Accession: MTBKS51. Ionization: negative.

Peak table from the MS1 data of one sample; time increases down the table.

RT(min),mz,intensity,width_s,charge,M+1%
6.50,103.919,1.5e1,16,-,-
6.50,658.096,4.1e0,4,-,-
6.51,478.108,2.3e1,6,-,-
6.51,190.928,6.2e0,4,-,-
6.51,352.850,6.1e0,7,-,-
6.54,144.926,1.1e1,4,-,-
6.54,127.865,9.1e0,4,-,-
6.55,206.969,1.8e1,6,-,-
6.55,134.870,7.1e0,3,-,-
6.56,102.949,2.5e1,14,-,-
6.57,471.183,3.1e1,6,-,-
6.57,123.896,6.1e0,6,-,-
6.59,709.400,6.1e0,4,-,-
6.60,144.921,1.3e1,5,-,-
6.60,225.111,1.3e1,5,-,-
6.60,127.872,1.2e1,3,-,-
6.60,125.923,7.1e0,5,-,-
6.61,605.340,1.7e1,5,-,-
6.62,183.014,1.4e1,5,-,-
6.62,677.120,6.9e0,4,-,-
6.62,147.893,5.7e0,4,-,-
6.63,492.090,1.5e1,4,-,-
6.64,146.933,1.3e1,9,-,-
6.64,172.854,5.3e0,4,-,-
6.65,145.927,1.6e1,10,-,-
6.66,206.971,2.2e1,13,-,-
6.67,181.121,6.1e0,6,-,-
6.68,218.862,7.1e0,7,-,-
6.69,603.326,2.3e1,5,-,-
6.71,162.981,1.3e1,7,-,-
6.71,229.022,9.1e0,4,-,-
6.71,172.829,4.1e0,4,-,-
6.71,125.927,3.0e0,4,-,-
6.72,100.935,1.3e1,3,-,-
6.73,207.828,7.1e0,4,-,-
6.74,135.900,8.2e0,5,-,-
6.75,118.927,8.1e0,6,-,-
6.76,506.112,2.0e1,8,-,-
6.76,178.973,1.4e1,8,-,-
6.77,661.250,1.6e1,6,-,-
6.77,188.883,4.1e0,7,-,-
6.77,185.869,3.0e0,3,-,-
6.77,445.127,1.8e1,7,-,-
6.77,103.917,1.7e1,11,-,-
6.78,136.896,7.1e0,7,-,-
6.81,112.983,1.0e1,3,-,-
6.82,603.309,1.7e1,6,-,-
6.82,146.934,1.4e1,7,-,-
6.82,605.329,1.1e1,4,-,-
6.83,134.984,1.1e1,7,-,-
6.85,125.929,6.1e0,3,-,-
6.87,125.870,2.7e1,3,-,-
6.87,145.926,1.3e1,13,-,-
6.87,543.296,7.1e0,4,-,-
6.88,146.943,1.2e1,3,-,-
6.89,123.905,7.0e0,5,-,-
6.89,190.929,6.1e0,7,-,-
6.90,100.931,1.6e1,5,-,-
6.90,127.868,1.3e1,7,-,-
6.90,118.926,4.1e0,7,-,-
6.91,112.979,8.1e0,4,-,-
6.93,125.875,2.2e1,3,-,-
6.93,263.862,5.1e0,2,-,-
6.94,183.013,1.5e1,6,-,-
6.94,118.991,7.6e0,6,-,-
6.95,115.919,2.7e1,20,-,-
6.95,174.875,1.2e1,4,-,-
6.95,114.938,7.1e0,5,-,-
6.96,123.899,7.1e0,5,-,-
6.97,135.902,8.1e0,5,-,-
6.98,134.893,8.6e0,5,-,-
6.99,144.916,1.1e1,6,-,-
6.99,262.835,2.3e0,4,-,-
7.00,134.983,1.2e1,3,-,-
7.00,103.915,1.1e1,6,-,-
7.00,171.926,3.3e0,3,-,-
7.01,125.924,7.7e0,5,-,-
7.01,168.832,6.0e0,7,-,-
7.02,707.283,1.2e1,7,-,-
7.02,477.110,2.0e0,6,-,-
7.03,206.970,2.1e1,6,-,-
7.03,146.936,1.9e1,7,-,-
7.04,127.869,1.9e1,10,-,-
7.05,112.990,6.1e0,3,-,-
7.06,125.871,2.2e1,9,-,-
7.08,115.916,2.3e1,7,-,-
7.08,178.974,1.2e1,9,-,-
7.08,197.803,7.1e0,4,-,-
7.08,233.906,3.0e0,4,-,-
7.09,217.858,7.1e0,4,-,-
7.09,134.889,1.1e1,5,-,-
7.11,145.928,1.2e1,5,-,-
7.11,123.903,5.7e0,5,-,-
7.13,171.879,3.0e0,5,-,-
7.14,187.843,7.1e0,4,-,-
7.15,133.007,4.1e0,10,-,-
7.18,100.932,1.9e1,11,-,-
7.18,206.974,1.6e1,3,-,-
7.19,114.931,1.4e1,5,-,-
7.19,169.894,4.1e0,4,-,-
7.20,100.924,1.3e1,5,-,-
7.20,118.941,5.3e0,7,-,-
7.20,103.920,1.4e1,8,-,-
7.20,171.873,5.1e0,4,-,-
7.20,852.532,3.0e0,6,-,-
7.22,125.874,3.2e1,12,-,-
7.24,135.899,9.8e0,9,-,-
7.25,117.926,1.8e1,8,-,-
7.25,178.978,1.7e1,3,-,-
7.26,112.983,6.3e0,5,-,-
7.26,133.907,3.7e0,4,-,-
7.27,174.831,4.1e0,5,-,-
7.28,123.901,1.1e1,2,-,-
7.28,218.857,9.9e0,4,-,-
7.30,141.868,6.1e0,4,-,-
7.31,242.173,2.1e1,6,-,-
7.31,146.934,1.6e1,5,-,-
7.32,125.870,2.1e1,6,-,-
7.32,183.010,1.5e1,10,-,-
7.33,174.871,1.1e1,4,-,-
7.34,476.089,8.1e0,5,-,-
7.36,125.925,1.3e1,6,-,-
7.36,162.831,6.1e0,4,-,-
7.37,115.920,3.4e1,12,-,-
7.37,100.932,2.4e1,8,-,-
7.37,206.971,2.0e1,20,-,-
7.38,458.144,2.1e1,3,-,-
7.38,178.972,9.1e0,4,-,-
7.38,492.097,4.1e0,3,-,-
7.39,219.844,3.0e0,4,-,-
7.40,168.836,3.0e0,4,-,-
7.41,161.853,8.2e0,5,-,-
7.41,176.854,4.1e0,4,-,-
7.41,150.912,4.1e0,6,-,-
7.41,161.043,3.0e0,4,-,-
7.42,205.836,8.1e0,4,-,-
7.42,155.859,4.1e0,5,-,-
7.42,101.936,6.4e0,3,-,-
7.42,177.854,5.6e0,6,-,-
7.42,1761.339,2.0e0,4,-,-
7.43,102.947,3.0e1,67,-,-
7.43,141.865,4.1e0,5,-,-
7.43,174.826,4.0e0,2,-,-
7.43,133.919,3.0e0,3,-,-
7.44,173.866,1.6e1,3,-,-
7.44,103.919,1.3e1,10,-,-
7.44,144.920,1.1e1,8,-,-
7.44,136.889,8.1e0,4,-,-
7.44,170.828,8.0e0,4,-,-
7.45,190.926,7.1e0,5,-,-
7.48,187.845,1.0e1,3,-,-
7.48,101.933,7.1e0,4,-,-
7.48,252.821,2.0e0,3,-,-
7.48,242.170,1.5e1,5,-,-
7.49,118.991,8.1e0,4,-,-
7.50,125.869,2.4e1,10,-,-
7.50,174.832,4.1e0,4,-,-
7.50,104.920,3.0e0,7,-,-
7.50,198.862,3.0e0,5,-,-
7.51,190.922,6.1e0,4,-,-
7.51,378.774,4.1e0,5,-,-
7.53,125.924,1.2e1,4,-,-
7.54,137.006,4.2e1,8,-,-
7.54,174.872,1.4e1,9,-,-
7.54,134.985,1.1e1,7,-,-
7.54,178.967,6.0e0,3,-,-
7.54,157.860,4.1e0,4,-,-
7.55,162.982,1.2e1,3,-,-
7.55,134.889,1.1e1,5,-,-
7.57,172.869,1.0e1,5,-,-
7.57,170.841,6.1e0,3,-,-
7.57,128.925,3.0e0,4,-,-
7.59,141.860,4.1e0,3,-,-
7.59,133.015,3.0e0,3,-,-
7.59,178.976,1.3e1,4,-,-
7.59,143.863,5.1e0,4,-,-
7.60,100.932,2.1e1,8,-,-
7.60,183.014,1.3e1,10,-,-
7.60,159.861,7.1e0,4,-,-
7.62,135.901,9.1e0,4,-,-
7.62,587.285,4.1e0,5,-,-
7.63,117.922,1.7e1,6,-,-
7.63,1110.313,2.0e0,5,-,-
7.63,210.950,2.0e0,5,-,-
7.64,118.937,5.1e0,4,-,-
7.64,164.828,4.1e0,4,-,-
7.64,125.924,1.4e1,4,-,-
7.64,101.934,1.1e1,7,-,-
7.65,147.891,5.1e0,6,-,-
7.65,198.858,3.0e0,3,-,-
7.65,253.789,2.0e0,4,-,-
7.66,122.891,5.1e0,10,-,-
7.66,143.870,5.1e0,3,-,-
7.67,103.921,1.2e1,2,-,-
7.67,144.917,1.1e1,4,-,-
7.67,105.940,4.1e0,2,-,-
7.67,1869.240,2.0e0,5,-,-
7.68,141.864,8.1e0,6,-,-
7.68,165.896,4.1e0,4,-,-
7.69,142.898,4.1e0,5,-,-
